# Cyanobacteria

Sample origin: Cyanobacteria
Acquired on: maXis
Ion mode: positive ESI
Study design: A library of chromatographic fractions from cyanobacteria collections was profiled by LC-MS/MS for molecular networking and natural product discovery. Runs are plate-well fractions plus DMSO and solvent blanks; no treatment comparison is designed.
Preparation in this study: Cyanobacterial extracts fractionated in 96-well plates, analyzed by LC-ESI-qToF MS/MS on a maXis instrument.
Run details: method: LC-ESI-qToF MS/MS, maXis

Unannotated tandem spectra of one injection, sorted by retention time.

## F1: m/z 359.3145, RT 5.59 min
145.0631 : 0.087
152.9758 : 0.090
173.0952 : 0.089
187.1032 : 0.090
191.0694 : 0.161
199.0622 : 0.087
213.1204 : 0.138
214.1327 : 0.092
231.0946 : 0.150
243.1407 : 0.090
271.1277 : 0.094
279.1928 : 1.000
280.1969 : 0.235
288.9220 : 0.094
341.2186 : 0.096
343.2396 : 0.115
344.2346 : 0.120
357.2038 : 0.127

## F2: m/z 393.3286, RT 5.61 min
123.0436 : 0.146
168.1040 : 0.170
235.1299 : 1.000
236.1296 : 0.221
249.1437 : 0.461
250.1483 : 0.178
261.1494 : 0.178
262.1517 : 0.205
263.1647 : 0.153
275.1603 : 0.743
307.1526 : 0.291
310.2036 : 0.175
347.1850 : 0.230
348.1826 : 0.147
349.1844 : 0.153
359.2187 : 0.527
360.2219 : 0.158
375.2112 : 0.225

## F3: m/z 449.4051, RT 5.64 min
146.9772 : 1.000
166.0278 : 0.757
169.0254 : 0.716
193.1334 : 0.878
215.9232 : 0.649
231.0978 : 0.541
243.9483 : 0.581
259.1350 : 0.689
263.1316 : 0.703
265.0879 : 0.622
319.1167 : 0.541
349.1699 : 0.554
383.1491 : 0.635
393.7646 : 0.743
406.1716 : 0.676
422.2514 : 0.635
424.1752 : 0.608
432.7376 : 0.662

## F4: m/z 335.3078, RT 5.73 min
107.0459 : 0.112
135.0765 : 0.465
136.0804 : 0.190
180.9897 : 0.080
205.1219 : 0.089
206.1279 : 1.000
207.1281 : 0.132
221.1323 : 0.081
232.9406 : 0.084
239.0999 : 0.081
246.2004 : 0.081
247.1298 : 0.195
248.1336 : 0.084
253.1453 : 0.084
258.2769 : 0.155
295.1379 : 0.103
309.0707 : 0.094
333.2056 : 0.207

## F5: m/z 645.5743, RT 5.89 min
175.1120 : 0.060
195.1004 : 0.047
207.0991 : 0.344
210.8282 : 0.042
211.0652 : 0.045
247.1290 : 0.225
248.1348 : 0.047
317.2075 : 0.197
318.2133 : 0.106
333.1815 : 0.048
335.2189 : 1.000
336.2216 : 0.100
351.1823 : 0.050
369.1923 : 0.044

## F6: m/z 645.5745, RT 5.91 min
175.1070 : 0.079
195.1001 : 0.096
207.0984 : 0.492
208.1017 : 0.068
211.0622 : 0.049
223.0646 : 0.055
247.0908 : 0.048
247.1272 : 0.160
317.2079 : 0.253
318.2127 : 0.052
335.2193 : 1.000
336.2209 : 0.214
337.2246 : 0.043
349.1622 : 0.046
351.1854 : 0.059

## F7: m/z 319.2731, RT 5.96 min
107.0065 : 0.104
129.9539 : 0.101
161.0921 : 0.095
162.9715 : 0.147
164.0809 : 0.299
175.1087 : 0.095
179.0645 : 0.143
181.1054 : 0.097
198.9695 : 0.104
199.0565 : 0.104
208.0606 : 0.114
219.0989 : 1.000
220.1032 : 0.093
240.1033 : 0.104
242.2787 : 0.150
247.0906 : 0.119
317.1653 : 0.181
317.2076 : 0.661

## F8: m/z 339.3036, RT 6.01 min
107.0827 : 0.542
124.0538 : 0.615
143.1046 : 0.542
158.9616 : 0.490
165.0504 : 0.802
187.1412 : 0.552
207.0058 : 0.511
221.1480 : 0.750
227.0650 : 0.552
227.1550 : 0.604
240.2329 : 0.511
269.1033 : 0.490
289.1746 : 1.000
290.1758 : 0.813
296.2356 : 0.500
321.1667 : 0.677
321.1964 : 0.730
337.1981 : 0.719

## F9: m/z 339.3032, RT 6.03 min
133.0963 : 0.228
153.0557 : 0.301
165.0484 : 0.333
179.0700 : 0.237
179.1414 : 0.269
185.0432 : 0.237
221.1470 : 1.000
224.1125 : 0.224
227.0501 : 0.228
233.1528 : 0.237
260.1510 : 0.256
265.1889 : 0.251
269.1002 : 0.297
289.1755 : 0.306
300.1871 : 0.288
321.2034 : 0.516
324.2229 : 0.228
337.0969 : 0.269

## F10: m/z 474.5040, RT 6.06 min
128.0536 : 0.363
140.0719 : 0.343
164.9218 : 0.336
171.1140 : 0.336
189.1089 : 0.425
214.1111 : 0.391
216.9269 : 0.377
223.0771 : 0.384
229.0904 : 0.363
236.1480 : 0.754
255.0351 : 0.336
325.0654 : 0.349
364.1010 : 0.377
405.1772 : 0.343
430.5254 : 0.432
451.9565 : 0.391
456.3622 : 1.000
469.3235 : 0.384

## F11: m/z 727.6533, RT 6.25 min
153.0497 : 0.754
155.0649 : 0.653
171.0724 : 0.725
241.0696 : 0.623
260.1222 : 0.653
270.1261 : 0.739
311.9242 : 0.638
403.1932 : 0.623
491.8470 : 0.797
511.2386 : 0.739
525.1205 : 0.710
609.2687 : 0.739
613.5933 : 0.696
618.9229 : 0.725
629.2917 : 0.841
649.4459 : 0.667
677.3438 : 0.681
726.0264 : 1.000

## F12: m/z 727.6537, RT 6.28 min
189.0898 : 1.000
240.1436 : 0.928
264.0261 : 0.746
282.9936 : 0.782
313.2786 : 0.746
329.0885 : 0.946
352.9086 : 0.818
367.0189 : 0.746
368.1443 : 0.873
371.1540 : 0.836
394.3250 : 0.746
408.8985 : 0.764
417.2776 : 0.782
447.2651 : 0.764
451.1110 : 0.800
568.1951 : 0.764
569.3102 : 0.782
661.9130 : 0.782

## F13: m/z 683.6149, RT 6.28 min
190.0871 : 0.880
223.0712 : 0.747
236.9813 : 0.600
279.1408 : 0.707
312.1386 : 0.600
325.1444 : 0.693
335.1206 : 0.600
339.2067 : 0.666
411.9620 : 0.613
416.0875 : 0.653
553.0773 : 0.680
565.2146 : 1.000
571.8102 : 0.613
591.1840 : 0.600
593.7606 : 0.720
597.3197 : 0.613
624.9667 : 0.666
680.3430 : 0.640

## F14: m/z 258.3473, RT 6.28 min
103.0509 : 0.400
128.9469 : 0.336
134.1014 : 0.400
153.0694 : 0.360
163.1483 : 0.384
168.0695 : 0.328
193.1194 : 0.432
206.9401 : 0.384
207.1950 : 0.376
208.1785 : 0.312
216.1306 : 0.384
218.1478 : 0.360
219.1157 : 0.376
240.2670 : 0.336
252.9297 : 0.320
256.2971 : 1.000

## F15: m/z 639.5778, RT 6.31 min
95.0465 : 0.800
329.1718 : 1.000
329.2260 : 0.764
353.1631 : 0.873
362.1942 : 0.709
363.1794 : 0.982
363.2477 : 0.728
380.8779 : 0.800
411.1229 : 0.855
419.1823 : 0.818
420.2054 : 0.764
427.1801 : 0.909
554.3091 : 0.728
557.3771 : 0.964
588.3240 : 0.837
620.2360 : 0.728
637.2842 : 0.746
637.8464 : 0.782

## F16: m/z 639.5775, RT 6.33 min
156.0875 : 0.746
216.0664 : 0.686
216.1074 : 0.716
230.1218 : 0.746
235.1015 : 0.701
276.1274 : 0.761
288.9054 : 0.671
291.1554 : 0.657
301.1327 : 0.671
302.1383 : 0.642
303.1147 : 0.671
313.1450 : 0.716
337.2337 : 1.000
341.2218 : 0.746
410.0302 : 0.642
437.9976 : 0.671
465.2981 : 0.746
596.3772 : 0.642

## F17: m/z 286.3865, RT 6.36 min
177.1660 : 0.616
207.1406 : 0.808
209.1154 : 0.671
215.1810 : 0.616
220.9338 : 0.685
225.0877 : 0.520
227.1102 : 0.658
229.0815 : 0.480
229.1025 : 0.754
245.1131 : 0.685
245.1367 : 0.699
257.0977 : 0.616
257.1399 : 0.575
263.1248 : 1.000
267.0837 : 0.685
269.1688 : 0.712
284.1797 : 0.850
284.3247 : 0.658

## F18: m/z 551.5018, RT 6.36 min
149.0977 : 0.603
155.0674 : 0.615
171.0634 : 0.641
229.1016 : 0.577
235.1380 : 0.692
241.1252 : 0.577
259.8591 : 0.564
287.1425 : 1.000
292.2324 : 0.603
303.1419 : 0.538
353.1853 : 0.628
354.1993 : 0.590
387.0690 : 0.564
400.1904 : 0.692
439.1682 : 0.654
465.2406 : 0.718
539.1377 : 0.603
549.2458 : 0.590

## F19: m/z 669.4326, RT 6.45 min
255.0909 : 0.208
335.1875 : 0.169
355.2374 : 0.178
502.1965 : 0.174
503.2079 : 0.236
504.2038 : 0.197
505.2279 : 0.190
509.2237 : 0.167
531.2045 : 0.180
539.2324 : 0.322
553.2418 : 0.456
554.2489 : 0.310
567.2248 : 0.454
568.2245 : 0.234
580.2239 : 0.377
582.2436 : 0.993
583.2524 : 0.491
667.2398 : 1.000

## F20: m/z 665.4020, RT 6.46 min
211.0635 : 0.450
335.1917 : 0.224
353.2023 : 0.301
372.2146 : 0.261
473.2026 : 0.239
490.1981 : 0.230
537.2479 : 0.329
549.2144 : 0.248
550.2252 : 0.360
551.2237 : 0.236
552.2324 : 0.261
553.2406 : 0.649
554.2422 : 0.242
565.2179 : 0.335
567.2257 : 0.683
580.2278 : 0.286
582.2484 : 1.000
583.2493 : 0.183

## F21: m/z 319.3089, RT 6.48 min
89.8924 : 0.253
121.1009 : 0.293
137.0598 : 0.249
149.1365 : 0.240
155.1056 : 0.240
173.0664 : 0.231
189.1673 : 0.332
197.0126 : 0.249
207.1422 : 0.327
242.2076 : 0.249
258.2864 : 0.240
263.1053 : 0.236
263.1731 : 0.288
273.2219 : 0.214
301.2192 : 0.218
303.2313 : 1.000
304.2300 : 0.210
317.2080 : 0.712

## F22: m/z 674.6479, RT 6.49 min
175.1088 : 0.065
229.0779 : 0.093
230.0943 : 0.072
243.1041 : 0.086
299.1778 : 0.072
333.2015 : 0.071
337.2383 : 0.082
341.2045 : 0.113
343.2200 : 0.076
359.2155 : 1.000
360.2186 : 0.239
361.2297 : 0.100
363.2130 : 0.104
501.3660 : 0.074
527.2928 : 0.074
570.2266 : 0.081
584.2454 : 0.086
671.2578 : 0.096

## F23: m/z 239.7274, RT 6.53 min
124.0506 : 0.215
151.9268 : 0.215
156.0799 : 0.232
165.1008 : 0.191
175.0746 : 0.219
187.0327 : 0.232
189.0953 : 0.191
195.1037 : 0.248
196.1116 : 0.228
201.1902 : 0.191
203.1134 : 0.219
204.1218 : 0.374
218.1365 : 1.000
223.0563 : 0.203
225.1422 : 0.996
229.0707 : 0.309
230.0823 : 0.224
237.1345 : 0.191

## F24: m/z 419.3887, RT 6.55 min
138.0658 : 0.688
157.0435 : 0.636
162.1004 : 0.805
173.1320 : 0.702
199.1017 : 0.702
229.0891 : 0.688
240.1129 : 0.714
249.0808 : 0.584
251.1798 : 0.857
259.1604 : 0.584
263.0281 : 0.558
279.0561 : 0.571
283.9116 : 0.571
334.1809 : 0.831
353.1443 : 0.650
371.2049 : 0.558
403.1722 : 1.000
417.3631 : 0.597

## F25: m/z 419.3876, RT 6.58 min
155.0675 : 1.000
167.1552 : 0.536
192.1089 : 0.649
205.0099 : 0.546
217.1617 : 0.546
219.0966 : 0.752
243.1378 : 0.629
299.1231 : 0.536
317.2250 : 0.598
331.2146 : 0.577
334.6600 : 0.577
335.1224 : 0.588
338.2354 : 0.948
353.2021 : 0.701
359.1636 : 0.608
372.0528 : 0.660
385.2310 : 0.660
417.1902 : 0.588

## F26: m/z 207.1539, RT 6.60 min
47.9041 : 0.266
114.0342 : 0.435
133.0568 : 0.276
137.0996 : 0.276
139.0824 : 0.280
142.0666 : 0.280
144.0562 : 0.280
157.0174 : 0.346
159.0917 : 0.687
167.0358 : 0.299
168.1002 : 0.729
177.1033 : 1.000
182.1291 : 0.280
186.1086 : 0.706
194.1190 : 0.313
195.0686 : 0.290
195.1128 : 0.743
199.0615 : 0.388

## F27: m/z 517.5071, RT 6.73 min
111.0788 : 0.931
200.9517 : 0.949
212.0403 : 0.931
221.0787 : 0.811
235.1410 : 0.862
254.8192 : 0.983
255.1655 : 0.862
327.1206 : 0.759
334.0411 : 0.862
336.8033 : 0.862
339.9326 : 0.759
352.2995 : 0.811
389.2053 : 0.983
475.1608 : 1.000
475.5773 : 0.931
479.2727 : 0.845
484.2776 : 0.828
498.4925 : 0.880

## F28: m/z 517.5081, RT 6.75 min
105.0725 : 0.753
110.0955 : 0.589
149.0565 : 0.795
152.1355 : 1.000
176.0133 : 0.630
186.1357 : 0.589
226.9483 : 0.562
241.1284 : 0.616
259.1316 : 0.603
261.2241 : 0.891
349.6978 : 0.630
350.8820 : 0.644
382.2260 : 0.753
450.8281 : 0.740
473.1897 : 0.753
478.3195 : 0.658
501.2689 : 0.795
511.2567 : 0.575

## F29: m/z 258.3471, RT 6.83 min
93.0916 : 0.565
95.0523 : 0.609
110.1037 : 0.543
125.0988 : 0.543
161.1340 : 0.489
164.0491 : 0.543
176.1478 : 0.478
180.9895 : 0.533
187.1468 : 0.478
189.9472 : 0.533
207.1749 : 0.891
208.1785 : 0.478
210.0977 : 0.587
214.1548 : 0.522
216.9738 : 0.478
239.1056 : 1.000
240.1436 : 0.598
256.2602 : 0.511

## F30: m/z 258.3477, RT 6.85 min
139.1152 : 0.434
141.0935 : 0.441
147.1184 : 0.476
149.1342 : 0.336
151.1113 : 0.357
164.0569 : 0.371
169.1236 : 0.364
189.1671 : 0.336
207.1748 : 0.790
213.8172 : 0.364
215.1051 : 0.392
218.9420 : 0.392
227.0952 : 0.350
236.1429 : 0.343
240.2671 : 0.336
243.1400 : 0.336
256.2672 : 0.860
256.3023 : 1.000
